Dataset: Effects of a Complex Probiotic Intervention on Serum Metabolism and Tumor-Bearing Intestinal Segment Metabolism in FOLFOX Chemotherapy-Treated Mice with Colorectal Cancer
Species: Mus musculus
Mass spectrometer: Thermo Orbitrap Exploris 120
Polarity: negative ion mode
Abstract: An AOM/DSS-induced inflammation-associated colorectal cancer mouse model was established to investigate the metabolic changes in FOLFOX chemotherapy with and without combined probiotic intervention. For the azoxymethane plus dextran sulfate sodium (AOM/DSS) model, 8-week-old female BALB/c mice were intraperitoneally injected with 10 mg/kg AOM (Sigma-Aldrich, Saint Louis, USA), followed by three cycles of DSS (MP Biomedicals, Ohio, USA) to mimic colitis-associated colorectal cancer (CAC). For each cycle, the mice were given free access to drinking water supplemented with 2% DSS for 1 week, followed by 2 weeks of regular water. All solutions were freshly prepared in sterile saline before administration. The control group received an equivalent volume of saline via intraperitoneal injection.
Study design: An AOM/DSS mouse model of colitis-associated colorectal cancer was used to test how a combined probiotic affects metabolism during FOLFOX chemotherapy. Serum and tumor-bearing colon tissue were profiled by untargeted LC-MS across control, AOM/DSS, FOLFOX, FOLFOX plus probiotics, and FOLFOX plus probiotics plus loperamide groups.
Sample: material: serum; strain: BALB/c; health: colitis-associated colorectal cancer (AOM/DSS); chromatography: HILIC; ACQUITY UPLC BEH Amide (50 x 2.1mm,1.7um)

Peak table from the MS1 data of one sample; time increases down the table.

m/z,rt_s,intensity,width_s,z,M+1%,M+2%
228.063,157,1.1e5,4,-,-,-
385.160,157,1.1e5,3,-,-,-
225.064,157,1.0e5,4,-,-,-
301.059,157,9.9e4,3,-,-,-
304.033,157,9.5e4,3,-,-,-
241.037,157,9.4e4,3,-,-,-
174.076,157,9.2e4,3,-,-,-
306.086,157,9.1e4,4,-,-,-
342.158,157,9.0e4,3,-,-,-
175.097,157,8.4e4,3,-,-,-
359.149,157,8.0e4,3,-,-,-
215.108,157,7.6e4,5,-,-,-
398.121,157,7.6e4,18,-,-,-
317.147,157,7.4e4,3,-,-,-
261.040,157,7.0e4,3,-,-,-
85.029,157,6.4e4,5,-,-,-
299.137,157,6.0e4,3,-,-,-
361.071,157,6.0e4,5,-,-,-
173.048,157,5.6e4,5,-,-,-
299.098,157,5.1e4,5,-,-,-
244.082,157,4.9e4,10,-,-,-
323.040,157,4.7e4,4,-,-,-
393.133,157,4.3e4,3,-,-,-
132.099,157,3.6e4,3,-,-,-
134.047,157,3.4e4,12,-,-,-
163.024,157,3.1e4,7,-,-,-
198.089,157,3.1e4,3,-,-,-
197.118,157,2.8e4,9,-,-,-
210.016,157,2.8e4,4,-,-,-
158.045,157,2.7e4,9,-,-,-
235.121,157,2.4e4,10,-,-,-
175.035,157,2.4e4,5,-,-,-
386.036,157,2.3e4,5,-,-,-
72.993,157,2.2e4,5,-,-,-
189.066,158,1.7e6,5,1,11,-
152.995,158,1.3e6,3,-,-,-
344.134,158,1.2e6,4,1,16,-
366.108,158,9.8e5,5,-,-,-
252.062,158,6.6e5,6,1,11,-
123.902,158,2.7e5,20,-,-,-
310.150,158,2.3e5,4,1,16,-
87.020,158,1.7e5,5,-,-,-
191.019,158,1.5e5,7,-,-,-
365.088,158,1.2e5,5,-,-,-
165.033,158,1.1e5,3,-,-,-
333.058,158,1.1e5,3,-,-,-
272.098,158,9.5e4,11,1,28,-
291.095,158,8.3e4,5,-,-,-
237.973,158,8.1e4,3,-,-,-
217.061,158,7.6e4,5,-,-,-
313.169,158,6.1e4,4,-,-,-
223.797,158,5.3e4,7,-,-,-
208.028,158,4.6e4,6,-,-,-
269.087,158,4.4e4,5,-,-,-
159.056,158,4.3e4,13,-,-,-
234.998,158,4.3e4,3,-,-,-
102.031,158,3.8e4,11,-,-,-
257.938,158,3.3e4,37,-,-,-
306.048,158,3.2e4,8,-,-,-
262.092,158,2.9e4,6,-,-,-
288.962,158,2.7e4,3,-,-,-
159.029,158,2.6e4,28,-,-,-
291.050,158,2.5e4,7,-,-,-
163.006,158,2.5e4,3,-,-,-
213.185,158,2.3e4,30,-,-,-
398.166,159,5.6e5,3,-,-,-
283.029,159,2.8e5,4,-,-,-
457.235,159,1.8e5,13,1,27,-
277.073,159,1.6e5,5,-,-,-
185.012,159,9.1e4,3,-,-,-
410.146,159,8.9e4,3,-,-,-
102.056,159,8.4e4,5,-,-,-
267.082,159,8.4e4,4,-,-,-
207.077,159,7.4e4,4,-,-,-
190.050,159,7.2e4,3,-,-,-
359.119,159,7.2e4,3,-,-,-
282.032,159,7.1e4,3,-,-,-
209.066,159,6.9e4,6,-,-,-
263.057,159,6.7e4,5,-,-,-
374.144,159,6.6e4,4,-,-,-
473.238,159,5.8e4,3,-,-,-
154.062,159,5.7e4,3,-,-,-
481.235,159,5.7e4,9,-,-,-
286.964,159,4.7e4,3,-,-,-
195.050,159,4.1e4,5,-,-,-
431.219,159,3.6e4,7,-,-,-
205.028,159,3.3e4,5,-,-,-
306.251,159,3.2e4,15,-,-,-
157.025,159,3.0e4,10,-,-,-
275.117,159,2.9e4,3,-,-,-
352.212,159,2.8e4,29,-,-,-
155.020,159,2.7e4,6,-,-,-
172.040,159,2.7e4,5,-,-,-
199.010,159,2.7e4,15,-,-,-
186.076,159,2.5e4,10,-,-,-
455.219,159,2.4e4,7,-,-,-
178.050,159,2.4e4,13,-,-,-
143.021,159,2.3e4,23,-,-,-
283.284,159,2.2e4,29,-,-,-
215.032,159,1.4e6,5,1,7,32
281.098,159,1.3e6,3,1,10,-
176.092,159,5.1e5,3,-,-,-
397.114,159,3.4e5,5,-,-,-
406.151,159,2.5e5,3,-,-,-
437.213,159,2.4e5,3,-,-,-
193.035,159,2.4e5,5,-,-,-
322.076,159,2.4e5,3,-,-,-
254.079,159,2.3e5,3,-,-,-
303.080,159,2.0e5,3,-,-,-
428.176,159,1.4e5,3,-,-,-
396.118,159,1.1e5,4,-,-,-
251.078,159,1.0e5,8,-,-,-
199.058,159,6.6e4,8,-,-,-
321.080,159,6.4e4,3,-,-,-
337.093,159,5.7e4,5,-,-,-
324.092,159,4.1e4,4,-,-,-
205.052,159,3.0e4,4,-,-,-
325.076,159,2.9e4,4,-,-,-
380.099,159,2.8e4,4,-,-,-
265.074,159,2.8e4,27,-,-,-
354.102,159,2.6e4,7,-,-,-
191.055,159,1.9e4,5,-,-,-
635.282,160,2.0e5,3,-,-,-
128.071,160,2.0e5,3,-,-,-
336.135,160,1.2e5,3,-,-,-
143.991,160,7.9e4,8,-,-,-
200.103,160,3.8e4,5,-,-,-
437.267,160,3.1e4,7,-,-,-
222.951,160,3.1e4,4,-,-,-
279.159,160,2.4e4,4,-,-,-
102.019,160,2.3e4,3,-,-,-
309.057,160,2.0e4,3,-,-,-
245.043,161,2.0e5,6,-,-,-
146.045,161,1.7e5,3,-,-,-
303.071,161,9.2e4,3,-,-,-
219.977,161,8.4e4,6,-,-,-
247.039,161,6.6e4,8,-,-,-
435.251,161,3.3e4,8,-,-,-
395.099,161,2.5e4,5,-,-,-
272.061,162,8.4e5,6,1,9,-
326.092,162,9.1e4,5,-,-,-
402.088,162,6.2e4,10,-,-,-
229.007,162,5.9e4,10,-,-,-
284.061,162,2.4e4,4,-,-,-
236.991,162,2.2e4,4,-,-,-
171.997,162,2.2e4,8,-,-,-
181.047,162,3.8e5,4,-,-,-
299.072,162,2.6e5,5,-,-,-
244.043,162,2.4e5,4,-,-,-
311.222,162,5.8e4,3,-,-,-
148.970,162,4.6e4,4,-,-,-
258.046,162,3.5e4,6,-,-,-
241.144,162,2.1e4,3,-,-,-
433.235,163,3.7e5,12,1,21,-
370.078,163,6.6e4,10,-,-,-
409.235,163,6.5e4,12,1,34,-
330.137,163,3.8e4,3,-,-,-
171.040,164,7.7e4,5,-,-,-
225.926,164,6.3e4,5,-,-,-
239.128,164,2.7e4,14,-,-,-
235.953,164,2.6e4,4,-,-,-
263.037,164,2.4e4,4,-,-,-
209.948,164,7.9e5,4,1,12,13
204.013,164,5.0e4,7,-,-,-
194.905,164,4.6e4,4,-,-,-
267.009,165,7.4e5,4,1,5,-
608.046,165,5.4e5,3,1,20,-
592.073,165,5.3e5,3,1,19,-
116.035,165,5.1e5,3,-,-,-
488.003,165,3.8e5,3,-,-,-
472.029,165,3.2e5,3,-,-,-
397.114,165,2.7e5,3,-,-,-
624.020,165,1.5e5,3,-,-,-
282.983,165,1.3e5,3,-,-,-
134.894,165,9.9e4,8,-,-,-
463.038,165,9.8e4,3,-,-,-
299.967,165,6.8e4,3,-,-,-
445.010,165,6.2e4,3,-,-,-
419.115,165,3.6e4,3,-,-,-
165.005,166,1.7e6,4,1,6,-
387.052,166,1.6e6,3,1,11,-
369.120,166,1.4e6,3,1,12,-
403.026,166,7.8e5,3,1,10,7
244.066,166,3.9e5,3,-,-,-
277.072,166,3.1e5,3,-,-,-
278.980,166,2.0e5,3,-,-,-
259.012,166,2.0e5,4,-,-,-
112.040,166,9.0e4,24,-,-,-
276.076,166,8.5e4,3,-,-,-
396.118,166,8.4e4,3,-,-,-
381.083,166,8.3e4,2,-,-,-
239.990,166,7.2e4,3,-,-,-
409.033,166,6.2e4,3,-,-,-
74.024,166,6.2e4,3,-,-,-
460.984,166,5.6e4,3,-,-,-
445.132,166,5.2e4,5,-,-,-
349.050,166,4.6e4,3,-,-,-
126.905,166,4.3e4,7,-,-,-
388.035,166,2.9e4,3,-,-,-
181.071,166,8.2e5,5,-,-,-
217.047,166,4.4e5,5,-,-,-
229.119,166,4.4e5,3,-,-,-
188.082,166,3.5e5,12,1,10,-
340.020,166,2.7e5,5,-,-,-
264.034,166,2.4e5,5,-,-,-
339.091,166,1.8e5,3,-,-,-
259.129,166,1.5e5,3,-,-,-
235.973,166,1.5e5,44,-,-,-
422.023,166,1.5e5,4,-,-,-
572.125,166,1.3e5,3,-,-,-
469.055,166,1.2e5,4,-,-,-
144.066,166,1.2e5,4,-,-,-
219.045,166,1.2e5,3,-,-,-
485.029,166,9.4e4,3,-,-,-
425.008,166,7.6e4,4,-,-,-
133.050,166,7.0e4,6,-,-,-
235.082,166,6.9e4,4,-,-,-
461.126,166,6.1e4,5,-,-,-
227.128,166,5.2e4,4,-,-,-
110.024,166,4.3e4,4,-,-,-
130.050,167,4.2e5,3,-,-,-
179.021,167,2.9e5,4,-,-,-
142.050,167,1.7e5,4,-,-,-
122.975,167,1.4e5,13,-,-,-
322.113,167,1.4e5,3,-,-,-
88.040,167,1.2e5,20,-,-,-
293.048,167,1.0e5,11,-,-,-
296.097,167,9.7e4,5,-,-,-
298.069,167,8.4e4,8,-,-,-
504.025,167,7.6e4,3,-,-,-
437.997,167,5.7e4,3,-,-,-
91.775,167,4.3e4,5,-,-,-
310.150,168,1.7e6,5,1,13,-
95.013,168,9.2e5,2,-,-,-
96.020,168,6.9e5,5,-,-,-
278.087,168,6.9e5,6,1,13,-
243.098,168,6.1e5,3,-,-,-
183.028,168,5.7e5,6,-,-,-
283.097,168,4.1e5,6,-,-,-
383.145,168,3.2e5,3,-,-,-
310.113,168,2.5e5,3,-,-,-
156.052,168,2.5e5,5,-,-,-
172.061,168,2.3e5,11,-,-,-
200.092,168,1.6e5,5,-,-,-
236.104,168,1.6e5,6,-,-,-
229.144,168,1.5e5,5,-,-,-
362.094,168,1.5e5,5,-,-,-
112.015,168,1.4e5,5,-,-,-
282.082,168,1.2e5,4,-,-,-
282.100,168,1.1e5,5,-,-,-
313.169,168,1.1e5,5,-,-,-
179.038,168,1.1e5,6,-,-,-
265.068,168,1.1e5,11,-,-,-
396.981,168,1.0e5,4,-,-,-
461.311,168,9.9e4,10,-,-,-
297.082,168,9.9e4,7,-,-,-
208.028,168,9.8e4,9,-,-,-
246.074,168,9.8e4,5,-,-,-
463.326,168,9.5e4,4,-,-,-
111.031,168,8.5e4,5,-,-,-
383.993,168,8.0e4,5,-,-,-
218.092,168,7.3e4,5,-,-,-
613.298,168,6.4e4,4,-,-,-
140.023,168,6.1e4,6,-,-,-
248.092,168,5.7e4,4,-,-,-
546.171,168,1.5e6,5,-,-,-
87.008,168,1.5e6,5,-,-,-
193.035,168,5.8e5,9,-,-,-
129.030,168,5.6e5,5,-,-,-
285.070,168,5.4e5,3,2,18,-
82.029,168,5.3e5,11,-,-,-
117.019,168,4.5e5,6,-,-,-
105.037,168,3.9e5,17,-,-,-
281.087,168,3.5e5,6,-,-,-
299.005,168,3.4e5,5,-,-,-
285.100,168,3.3e5,6,-,-,-
99.008,168,2.7e5,5,-,-,-
325.160,168,2.7e5,4,-,-,-
225.061,168,2.5e5,7,-,-,-
253.056,168,2.5e5,5,-,-,-
115.003,168,1.7e5,12,-,-,-
132.867,168,1.6e5,7,-,-,-
196.061,168,1.5e5,3,-,-,-
82.954,168,1.4e5,13,-,-,-
154.036,168,1.2e5,6,-,-,-
385.115,168,1.2e5,9,-,-,-
243.048,168,1.2e5,13,-,-,-
314.064,168,1.1e5,8,-,-,-
366.138,168,1.1e5,4,-,-,-
221.154,168,1.1e5,11,-,-,-
335.133,168,1.0e5,5,-,-,-
267.072,168,9.7e4,9,-,-,-
102.019,168,9.6e4,5,-,-,-
101.028,168,9.0e4,4,-,-,-
422.114,168,8.6e4,4,-,-,-
449.107,168,8.4e4,4,-,-,-
153.016,168,7.5e4,3,-,-,-
155.020,168,7.4e4,3,-,-,-
282.032,168,7.3e4,4,-,-,-
186.076,168,6.9e4,3,-,-,-
308.097,168,6.5e4,3,-,-,-
320.985,168,6.5e4,3,-,-,-
122.024,168,6.0e4,8,-,-,-
352.124,168,6.0e4,5,-,-,-
395.097,168,5.4e4,7,-,-,-
90.009,168,4.8e4,6,-,-,-
176.056,168,4.3e4,5,-,-,-
324.092,169,8.6e5,11,-,-,-
267.082,169,7.3e5,4,1,12,-
309.093,169,6.6e5,5,-,-,-
87.020,169,5.9e5,5,-,-,-
254.015,169,4.0e5,3,-,-,-
367.073,169,2.6e5,4,-,-,-
283.029,169,2.6e5,7,-,-,-
333.007,169,2.5e5,3,-,-,-
311.060,169,2.4e5,5,-,-,-
401.075,169,2.2e5,4,-,-,-
129.019,169,1.7e5,13,-,-,-
292.085,169,1.7e5,3,-,-,-
72.993,169,1.6e5,6,-,-,-
299.098,169,1.2e5,4,-,-,-
229.002,169,1.2e5,4,-,-,-
121.039,169,1.1e5,10,-,-,-
141.004,169,1.0e5,4,-,-,-
163.006,169,9.7e4,5,-,-,-
349.124,169,9.3e4,10,-,-,-
243.134,169,8.7e4,3,-,-,-
249.024,169,8.6e4,5,-,-,-
161.008,169,7.6e4,6,-,-,-
251.095,169,7.5e4,10,-,-,-
463.011,169,7.2e4,4,-,-,-
145.098,169,6.8e4,7,-,-,-
305.010,169,6.3e4,3,-,-,-
119.040,169,6.0e4,4,-,-,-
165.040,169,5.8e4,9,-,-,-
201.025,170,8.3e5,36,-,-,-
230.046,170,3.5e5,3,-,-,-
306.032,170,3.3e5,3,-,-,-
550.313,170,3.2e5,3,-,-,-
268.067,170,3.2e5,4,-,-,-
307.083,170,2.9e5,4,-,-,-
473.238,170,2.5e5,5,1,30,-
235.118,170,2.2e5,3,-,-,-
219.077,170,2.0e5,3,-,-,-
150.039,170,2.0e5,5,-,-,-
155.046,170,1.9e5,11,-,-,-
147.066,170,1.9e5,3,-,-,-
381.007,170,1.8e5,5,-,-,-
86.024,170,1.7e5,6,-,-,-
357.108,170,1.7e5,3,-,-,-
147.029,170,1.6e5,7,-,-,-
160.061,170,1.6e5,3,-,-,-
223.019,170,1.4e5,5,-,-,-
321.079,170,1.2e5,5,-,-,-
162.022,170,1.1e5,4,-,-,-
260.077,170,1.1e5,4,-,-,-
100.040,170,1.1e5,5,-,-,-
234.975,170,9.9e4,36,-,-,-
222.061,170,9.8e4,9,-,-,-
220.995,170,9.1e4,23,-,-,-
452.081,170,8.8e4,6,-,-,-
302.071,170,7.0e4,5,-,-,-
281.258,170,6.7e4,9,-,-,-
314.979,170,6.2e4,3,-,-,-
192.028,170,6.1e4,5,-,-,-
311.167,170,5.6e4,4,-,-,-
137.024,170,5.5e4,4,-,-,-
214.832,170,5.5e4,5,-,-,-
244.082,170,5.2e4,3,-,-,-
112.985,170,2.8e5,16,-,-,-
130.998,170,2.1e5,6,-,-,-
283.067,170,1.9e5,12,-,-,-
333.049,170,1.5e5,3,-,-,-
134.865,170,1.3e5,7,-,-,-
294.178,170,1.1e5,12,-,-,-
463.091,170,1.0e5,11,-,-,-
306.086,170,1.0e5,4,-,-,-
142.014,170,8.3e4,9,-,-,-
327.232,171,3.1e5,70,-,-,-
179.107,171,2.3e5,3,-,-,-
281.066,171,1.8e5,5,-,-,-
241.216,171,1.8e5,67,-,-,-
223.097,171,1.6e5,3,-,-,-
94.980,171,1.3e5,11,-,-,-
157.025,171,1.2e5,3,-,-,-
210.016,171,1.1e5,11,-,-,-
303.232,172,8.2e5,86,-,-,-
93.045,172,3.3e5,3,-,-,-
225.087,172,3.0e5,3,-,-,-
411.982,172,4.6e5,3,-,-,-
555.153,172,4.5e5,5,1,20,-
235.081,172,3.6e5,3,-,-,-
896.072,172,3.6e5,3,-,-,-
278.980,172,3.2e5,5,-,-,-
787.030,172,2.9e5,3,-,-,-
181.000,172,2.1e5,6,-,-,-
387.106,172,1.6e5,7,-,-,-
381.083,172,9.1e4,4,-,-,-
307.045,172,9.0e4,3,-,-,-
379.067,172,6.2e4,7,-,-,-
